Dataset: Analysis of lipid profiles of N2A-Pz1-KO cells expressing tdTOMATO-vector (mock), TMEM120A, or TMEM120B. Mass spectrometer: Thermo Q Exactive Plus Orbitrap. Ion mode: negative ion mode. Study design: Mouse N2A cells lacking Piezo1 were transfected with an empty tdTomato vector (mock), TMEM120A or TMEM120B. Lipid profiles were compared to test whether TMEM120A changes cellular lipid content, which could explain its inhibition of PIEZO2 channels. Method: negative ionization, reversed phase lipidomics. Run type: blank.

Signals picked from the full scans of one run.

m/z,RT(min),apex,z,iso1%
314.8926,21.90,1.8e4,-,-
363.9848,21.90,1.7e4,-,-
426.0005,21.91,2.5e4,-,-
258.9311,21.91,2.1e4,-,-
341.2695,21.91,2.0e4,-,-
645.2603,21.91,2.0e4,-,-
264.1605,21.91,1.7e4,-,-
286.0030,21.92,4.0e4,-,-
425.2756,21.92,2.7e4,-,-
309.0008,21.92,2.1e4,-,-
394.1749,21.93,2.6e4,-,-
344.1272,21.93,2.0e4,-,-
426.8891,21.93,1.9e4,-,-
313.0611,21.93,1.8e4,-,-
489.0096,21.93,1.8e4,-,-
313.1914,21.93,1.7e4,-,-
489.8720,21.94,1.9e4,-,-
397.3322,21.94,1.8e4,-,-
285.0831,21.94,1.7e4,-,-
286.2023,21.95,2.0e4,-,-
258.9006,21.95,1.8e4,-,-
313.0783,21.97,2.2e4,-,-
485.9302,21.97,2.1e4,-,-
216.9558,21.97,2.0e4,-,-
535.0224,21.97,1.8e4,-,-
338.9370,21.97,5.2e4,-,-
368.0060,21.97,3.2e4,-,-
273.0980,21.97,2.1e4,-,-
264.0432,21.97,1.7e4,-,-
443.1993,21.98,2.0e4,-,-
304.9713,21.98,2.0e4,-,-
512.0606,21.98,1.9e4,-,-
257.9473,21.98,1.8e4,-,-
324.1791,21.99,3.9e4,-,-
239.0955,21.99,3.8e4,-,-
673.9827,21.99,2.2e4,-,-
644.9596,21.99,1.9e4,-,-
426.9943,22.00,4.5e4,-,-
564.9589,22.00,2.0e4,-,-
422.9373,22.01,3.1e4,-,-
365.2364,22.01,2.4e4,-,-
239.9872,22.01,1.8e4,-,-
507.0000,22.02,7.8e4,-,-
314.9784,22.02,1.8e4,-,-
509.0501,22.03,4.0e4,-,-
340.9869,22.03,3.1e4,-,-
269.0882,22.03,2.5e4,-,-
373.9915,22.03,2.0e4,-,-
370.0334,22.03,2.0e4,-,-
438.0004,22.03,2.0e4,-,-
504.9930,22.03,2.0e4,-,-
492.9845,22.04,2.2e4,-,-
287.0396,22.04,1.8e4,-,-
534.0188,22.05,6.7e4,-,-
593.0602,22.05,5.0e4,-,-
499.1628,22.05,2.7e4,-,-
508.9971,22.05,2.5e4,-,-
267.1602,22.05,1.9e4,-,-
260.9812,22.05,1.9e4,-,-
271.0199,22.06,6.4e4,-,-
248.0800,22.06,3.3e4,-,-
611.2766,22.06,2.3e4,-,-
693.9700,22.06,2.3e4,-,-
529.9618,22.07,4.5e4,-,-
474.9780,22.07,3.2e4,-,-
511.1826,22.07,2.3e4,-,-
453.0196,22.07,2.2e4,-,-
433.9435,22.07,1.9e4,-,-
531.9588,22.07,1.9e4,-,-
616.0227,22.08,4.6e4,-,-
505.1332,22.08,2.5e4,-,-
556.9814,22.08,2.4e4,-,-
449.9561,22.08,2.3e4,-,-
410.9815,22.08,2.2e4,-,-
574.9877,22.08,2.2e4,-,-
508.0033,22.08,2.1e4,-,-
584.9463,22.08,1.8e4,-,-
589.0033,22.09,5.4e4,-,-
584.2718,22.09,3.6e4,-,-
422.9901,22.09,2.4e4,-,-
447.9591,22.09,6.8e4,-,-
375.9848,22.09,6.7e4,-,-
420.9402,22.09,3.6e4,-,-
671.0064,22.09,3.4e4,-,-
611.9656,22.09,2.9e4,-,-
502.9432,22.09,2.7e4,-,-
217.0423,22.09,2.6e4,-,-
351.9404,22.09,1.9e4,-,-
753.0126,22.10,3.5e4,-,-
591.0531,22.10,2.0e4,-,-
539.9906,22.11,6.7e4,-,-
675.0651,22.11,3.7e4,-,-
757.0690,22.11,2.9e4,-,-
656.9907,22.11,2.1e4,-,-
504.9401,22.11,1.8e4,-,-
377.0855,22.11,1.7e4,-,-
483.1515,22.12,4.9e4,-,-
293.9819,22.12,4.6e4,-,-
374.0279,22.12,4.1e4,-,-
703.9984,22.12,3.8e4,-,-
